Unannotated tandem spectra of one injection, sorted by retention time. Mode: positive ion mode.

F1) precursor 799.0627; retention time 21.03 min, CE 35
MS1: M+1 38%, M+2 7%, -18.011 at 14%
235.0785 4
245.1503 3
273.0959 5
275.0649 5
291.0527 2
301.0273 3
318.9728 10
337.0222 100
338.0134 10
444.9404 4
463.0427 8
762.8798 3
780.8359 8
781.9656 3

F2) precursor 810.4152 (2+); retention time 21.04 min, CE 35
308.1926 4
456.1934 4
666.1246 19
667.0677 4
671.6159 3
680.0470 84
681.0262 19
722.3027 10
723.0887 12
727.6393 5
736.3430 100
737.1230 95
788.0759 24
788.9460 5
793.1449 9
793.9194 5
794.6093 3
801.7513 20
994.3752 7
995.4663 4
1065.3998 13
1066.3992 8
1164.4800 29
1165.4819 19
1166.4928 5
1221.4131 12
1222.4106 9
1223.5605 4

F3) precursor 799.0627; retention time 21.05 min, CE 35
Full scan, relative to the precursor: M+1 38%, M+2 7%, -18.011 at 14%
235.0217 6
236.0792 2
245.0781 5
246.1044 3
247.0900 4
263.1234 2
273.0139 7
274.0462 4
275.0476 5
276.0711 2
291.0404 2
300.9590 5
302.1405 2
319.0091 12
320.0612 8
337.0138 100
338.0601 67
445.1526 3
446.1942 4
462.9874 6
464.0237 10
745.8779 3
763.9022 6
782.0859 19

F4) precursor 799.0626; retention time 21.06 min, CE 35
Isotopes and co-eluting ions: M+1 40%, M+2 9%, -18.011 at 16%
235.0737 4
245.0566 4
247.0842 3
263.1647 2
273.0666 6
275.1259 4
301.0446 3
319.1031 11
336.9852 100
338.1324 11
444.9811 5
463.0585 7
762.7796 2
780.9018 9
782.0418 3

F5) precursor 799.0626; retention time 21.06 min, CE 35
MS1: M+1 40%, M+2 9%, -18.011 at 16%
235.0171 3
244.9938 4
247.0800 2
273.1050 5
275.0389 3
291.0330 2
300.9907 3
318.9936 9
337.0043 100
338.0431 13
444.9803 4
463.0341 8
762.8641 2
780.9150 10
781.9801 3

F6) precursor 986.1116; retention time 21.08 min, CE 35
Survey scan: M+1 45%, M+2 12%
337.0895 4
780.9418 6
798.9380 100

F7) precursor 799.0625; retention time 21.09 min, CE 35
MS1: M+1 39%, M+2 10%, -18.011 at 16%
235.0475 4
245.0101 4
247.1707 3
272.9695 6
275.1550 4
318.9682 10
337.0344 100
338.0851 11
427.0029 2
445.0296 4
462.9800 7
762.8884 3
780.8674 9
782.0367 3

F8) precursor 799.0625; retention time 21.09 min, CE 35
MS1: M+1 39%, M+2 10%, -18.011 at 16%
235.0910 3
245.0773 3
247.0737 2
273.0650 5
275.0669 4
301.0012 3
318.9774 9
337.0332 100
338.0581 12
445.0217 4
463.0447 7
762.9291 2
780.9589 6
781.9583 2

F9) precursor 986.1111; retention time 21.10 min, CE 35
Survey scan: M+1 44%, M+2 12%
337.0313 3
780.9789 5
798.8969 100

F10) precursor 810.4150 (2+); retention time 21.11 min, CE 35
308.2551 4
439.1825 3
456.2047 4
538.1973 2
555.2750 3
665.8984 14
666.5457 9
680.0427 87
681.0058 7
722.5984 21
723.5522 4
727.5719 4
728.5267 3
736.3691 100
737.0074 73
788.0992 19
788.8218 5
793.4341 10
801.8074 53
802.5241 14
994.3430 4
1065.4385 12
1066.4399 6
1164.4956 28
1165.4600 20
1166.4670 5
1221.5181 13
1222.5229 9

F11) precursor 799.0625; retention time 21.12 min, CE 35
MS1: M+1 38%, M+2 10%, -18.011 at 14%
235.0064 3
244.9615 5
247.1064 2
273.0539 5
275.0424 4
290.9803 2
301.0749 4
319.0502 10
337.0135 100
338.1029 10
445.0554 3
463.0577 8
780.9135 8

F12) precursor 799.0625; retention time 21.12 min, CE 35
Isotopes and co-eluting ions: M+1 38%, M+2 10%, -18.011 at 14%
234.9563 3
245.0039 4
247.0673 3
273.1219 5
275.0373 4
291.0472 2
301.0828 2
319.0234 9
337.0244 100
338.0709 12
339.1384 2
445.0048 4
463.0157 6
762.9461 2
780.9075 7
781.9462 3

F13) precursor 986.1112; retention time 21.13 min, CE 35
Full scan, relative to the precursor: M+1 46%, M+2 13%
337.0221 3
781.0085 4
798.9218 100

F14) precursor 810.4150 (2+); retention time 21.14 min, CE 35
456.2225 4
538.4345 3
555.1461 4
666.0347 26
679.8019 59
680.4832 48
722.6819 25
727.8280 6
736.3263 100
736.9657 94
788.0535 30
789.0430 5
793.1628 11
794.0156 7
801.7560 60
802.4429 19
803.0447 3
994.3558 9
995.4297 3
1065.3816 15
1066.4006 9
1164.4397 35
1165.4851 20
1166.4717 6
1221.4290 16
1222.4675 10
1223.5494 3
1358.5336 4

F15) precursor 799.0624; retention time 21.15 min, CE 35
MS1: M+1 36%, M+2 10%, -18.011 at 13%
235.0407 3
245.0787 3
247.1213 3
262.9948 2
273.0982 6
275.1175 4
301.0737 3
318.9906 10
336.9942 100
338.0632 9
427.1056 2
444.9380 4
463.0640 6
762.7762 2
780.9041 10
781.9741 3

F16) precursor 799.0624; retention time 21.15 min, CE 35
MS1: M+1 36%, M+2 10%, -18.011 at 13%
235.0673 3
245.0237 4
247.0390 3
273.1070 4
275.0867 4
291.0168 2
301.0240 3
319.0175 9
337.0401 100
338.0851 12
445.0380 4
463.0298 7
762.8621 3
780.8859 9
781.9695 3

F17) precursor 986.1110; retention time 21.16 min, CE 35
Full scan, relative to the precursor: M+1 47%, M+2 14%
337.0347 3
780.9664 5
798.9487 100
800.0093 5

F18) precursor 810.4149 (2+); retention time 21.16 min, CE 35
308.2740 4
456.2752 3
538.2987 3
555.2609 3
666.0915 26
671.5361 3
680.1068 90
722.6158 19
723.5109 2
727.5867 5
728.4973 3
736.3709 100
736.9918 66
780.4292 3
788.0857 28
788.9647 3
793.2557 8
801.8051 55
802.5071 12
994.3505 8
1065.4509 17
1066.4316 5
1136.4265 2
1164.4523 34
1165.4744 18
1166.4434 4
1221.4182 14
1222.4645 8

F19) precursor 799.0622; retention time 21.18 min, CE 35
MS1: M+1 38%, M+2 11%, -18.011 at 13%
235.0132 3
245.0170 4
247.1630 3
263.0041 2
273.0506 5
275.0686 5
291.0973 2
301.1072 3
303.0674 2
319.0629 10
337.0137 100
338.0031 10
444.9954 4
463.0534 7
762.8843 2
780.8671 9
781.9460 3

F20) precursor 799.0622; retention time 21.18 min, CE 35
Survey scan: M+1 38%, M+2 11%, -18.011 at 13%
235.1438 4
245.0444 4
247.0505 2
273.0119 5
275.0538 4
300.9531 3
318.9715 10
337.0283 100
338.0734 13
339.1207 2
444.9919 3
463.0840 6
762.9219 2
780.9960 9
781.9667 3

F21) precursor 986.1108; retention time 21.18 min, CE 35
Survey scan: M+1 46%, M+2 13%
337.0502 3
780.9227 5
798.9142 100
799.8333 3

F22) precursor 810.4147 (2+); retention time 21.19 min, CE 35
308.1918 5
439.1273 3
456.1874 4
538.2949 3
555.2733 2
666.1755 24
680.0276 80
680.9219 12
722.5712 19
723.5147 3
728.0981 5
736.3906 100
737.0049 72
788.0383 25
788.8965 3
792.7142 3
793.5361 10
801.9351 68
994.3592 8
995.3908 3
1065.4285 14
1066.4546 7
1136.5361 3
1164.4408 34
1165.4680 20
1166.5347 4
1221.3987 15
1222.4698 9

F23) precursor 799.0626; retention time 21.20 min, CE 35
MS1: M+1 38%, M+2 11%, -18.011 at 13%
235.0528 3
245.1013 4
247.1031 3
273.0253 6
275.1116 4
291.0870 2
300.9430 3
303.2350 3
318.9816 10
337.0286 100
338.1357 10
445.0472 3
462.9997 8
762.8796 2
780.9078 10
781.9378 3

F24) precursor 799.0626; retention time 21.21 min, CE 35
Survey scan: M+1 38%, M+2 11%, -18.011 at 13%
235.1157 3
245.0203 4
246.9205 4
263.1070 2
273.1100 5
275.0233 4
300.9832 3
319.0359 11
337.0182 100
338.0712 11
339.1409 2
444.9169 3
462.9929 6
780.9041 9
781.9700 3

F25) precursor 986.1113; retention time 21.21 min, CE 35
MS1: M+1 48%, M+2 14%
337.0767 3
780.9961 5
798.9614 100
799.9410 2

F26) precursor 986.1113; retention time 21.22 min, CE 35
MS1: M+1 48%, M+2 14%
337.1709 5
338.0947 5
781.0391 3
782.0631 9
799.2119 50
800.1005 100

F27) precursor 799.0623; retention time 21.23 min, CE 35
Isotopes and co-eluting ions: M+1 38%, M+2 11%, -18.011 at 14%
235.1161 3
245.0882 3
247.0958 3
273.0342 5
275.0826 4
301.1403 3
303.1221 3
319.0491 10
337.0012 100
338.0828 10
445.0795 3
463.0531 7
762.9748 3
780.9504 9
781.9339 2

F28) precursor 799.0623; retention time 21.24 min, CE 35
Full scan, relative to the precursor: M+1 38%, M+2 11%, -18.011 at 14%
235.0535 3
245.0458 4
247.0912 2
273.0994 6
275.0937 4
291.0382 2
301.0887 3
319.0428 12
337.0227 100
338.0093 12
339.1142 2
444.9509 4
463.0108 7
780.8911 10
781.9783 3

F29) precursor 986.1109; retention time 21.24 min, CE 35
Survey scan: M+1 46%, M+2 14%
337.1055 3
781.0302 6
798.8801 100

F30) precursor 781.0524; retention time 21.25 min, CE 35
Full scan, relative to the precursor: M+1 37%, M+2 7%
235.0553 6
245.0193 7
247.0697 5
263.1279 3
273.0225 9
275.0271 4
291.1224 3
301.0927 5
319.0570 29
336.9815 100
427.0622 3
444.9696 19
762.9880 5

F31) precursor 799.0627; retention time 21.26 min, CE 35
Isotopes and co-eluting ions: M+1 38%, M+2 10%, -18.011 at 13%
235.0331 4
245.0742 5
247.0496 2
273.0235 5
275.0925 4
301.0047 3
319.0217 11
337.0510 100
338.0612 11
445.0519 4
463.0441 7
780.9424 11
782.0307 2

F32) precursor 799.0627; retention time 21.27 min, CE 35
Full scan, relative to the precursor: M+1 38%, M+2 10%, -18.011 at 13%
235.0472 4
245.0843 3
247.0991 2
273.0608 5
275.0437 4
301.1303 2
319.0649 10
337.0606 100
338.0487 12
445.0162 3
463.0697 6
762.9448 2
780.9378 10
781.9523 3

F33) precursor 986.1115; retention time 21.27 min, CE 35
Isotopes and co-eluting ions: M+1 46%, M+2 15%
336.9900 3
780.9764 5
798.9374 100
799.9927 3

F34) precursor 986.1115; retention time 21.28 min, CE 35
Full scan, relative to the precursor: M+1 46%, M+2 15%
336.9598 4
338.0682 3
781.5929 4
782.2180 3
799.3630 63
800.1199 100
968.5775 3

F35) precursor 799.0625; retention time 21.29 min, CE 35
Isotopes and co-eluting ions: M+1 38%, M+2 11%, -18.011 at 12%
234.9855 3
245.0312 4
247.0551 2
273.0478 5
275.0190 5
301.1309 3
319.0357 9
337.0399 100
338.0470 11
445.0096 5
463.0089 6
762.8445 2
780.9243 9
782.0496 3

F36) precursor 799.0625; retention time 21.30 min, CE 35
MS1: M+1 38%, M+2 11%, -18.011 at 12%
235.0071 2
245.0245 5
247.1338 2
273.0948 5
275.1001 4
301.1003 3
319.0888 10
337.0173 100
338.0608 13
444.9891 4
463.0394 6
762.9443 2
781.0291 8
781.9743 2

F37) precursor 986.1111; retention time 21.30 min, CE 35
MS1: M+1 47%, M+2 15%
337.0782 3
780.9340 5
798.9264 100

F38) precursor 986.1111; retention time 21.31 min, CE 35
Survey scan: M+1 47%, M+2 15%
337.1706 4
782.1042 5
799.0063 29
799.9863 100

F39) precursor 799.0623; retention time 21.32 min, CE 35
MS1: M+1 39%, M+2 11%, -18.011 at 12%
235.1015 3
245.0460 4
247.1256 2
273.0222 5
275.0384 5
291.0714 2
300.9854 4
319.1287 11
336.9962 100
337.9985 11
445.0549 3
463.0576 7
762.8832 2
780.8825 11
781.9493 3

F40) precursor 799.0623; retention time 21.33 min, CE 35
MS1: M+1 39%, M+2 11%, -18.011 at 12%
235.0022 3
245.1682 4
247.1324 2
273.0326 5
275.0371 5
301.0153 3
318.9944 10
336.9994 100
338.0421 13
444.9871 4
463.0066 6
762.8245 2
780.9789 8
782.0211 3

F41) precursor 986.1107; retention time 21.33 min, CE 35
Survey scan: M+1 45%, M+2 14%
337.0446 3
780.9982 5
798.8784 100
799.8386 2

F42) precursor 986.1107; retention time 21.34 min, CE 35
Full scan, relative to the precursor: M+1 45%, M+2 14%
337.0419 4
338.0700 5
781.2358 4
781.9354 6
799.1025 41
800.0698 100
933.6578 3
968.6873 2

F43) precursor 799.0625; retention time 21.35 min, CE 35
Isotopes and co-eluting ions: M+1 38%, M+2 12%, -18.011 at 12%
235.1540 3
245.0509 4
273.0497 5
275.1246 4
301.0021 3
319.0378 10
337.0228 100
338.0280 11
444.9703 3
462.9575 6
780.9611 11
782.0577 2

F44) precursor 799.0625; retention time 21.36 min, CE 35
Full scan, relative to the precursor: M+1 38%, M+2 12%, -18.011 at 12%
235.1218 3
245.0314 4
247.1290 3
273.0919 5
275.1189 4
291.0743 2
300.9400 3
319.0401 10
337.0218 100
338.0245 14
339.0775 2
445.0402 4
463.0458 6
762.8710 2
780.9576 11
781.9617 4

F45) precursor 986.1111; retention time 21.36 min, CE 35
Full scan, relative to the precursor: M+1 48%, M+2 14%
337.1584 2
781.1196 4
798.9476 100

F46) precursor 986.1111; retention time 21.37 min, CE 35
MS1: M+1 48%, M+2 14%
337.0560 3
338.1742 3
781.9919 9
798.9572 30
800.0179 100
968.7004 5

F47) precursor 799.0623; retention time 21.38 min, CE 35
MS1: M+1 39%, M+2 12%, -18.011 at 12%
235.0363 3
244.9957 4
247.0931 2
273.0880 6
275.1082 5
301.0136 3
319.0361 12
337.0126 100
338.1186 11
445.0669 3
463.0261 6
780.9102 10
782.0062 3

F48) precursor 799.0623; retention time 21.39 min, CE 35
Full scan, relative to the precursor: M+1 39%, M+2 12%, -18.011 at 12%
235.0308 3
245.0786 5
273.0599 6
275.0226 4
301.0998 4
319.0104 9
337.0341 100
338.0834 13
445.0675 4
463.0070 6
780.9064 10
781.9969 3

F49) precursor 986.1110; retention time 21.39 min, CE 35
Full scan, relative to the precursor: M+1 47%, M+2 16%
337.0376 2
780.9749 5
798.9155 100
799.9114 2

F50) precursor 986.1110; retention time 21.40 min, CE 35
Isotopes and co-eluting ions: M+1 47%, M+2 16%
336.9271 4
338.1302 3
781.9838 5
799.0815 31
800.0221 100

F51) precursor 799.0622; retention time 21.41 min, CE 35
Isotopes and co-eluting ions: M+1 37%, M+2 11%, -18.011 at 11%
235.1199 4
245.0673 3
247.0535 2
262.9698 2
272.9966 7
275.1270 5
301.1004 3
319.0353 11
337.0594 100
337.9844 11
444.9578 4
463.0477 6
780.9249 9
782.0188 3

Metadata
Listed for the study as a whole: Jatropha curcas, blank sample
Acquired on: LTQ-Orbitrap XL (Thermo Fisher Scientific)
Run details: organism: Jatropha curcas; isolate: KDRI2022_SE15_JC0004; tissue: fruit
Data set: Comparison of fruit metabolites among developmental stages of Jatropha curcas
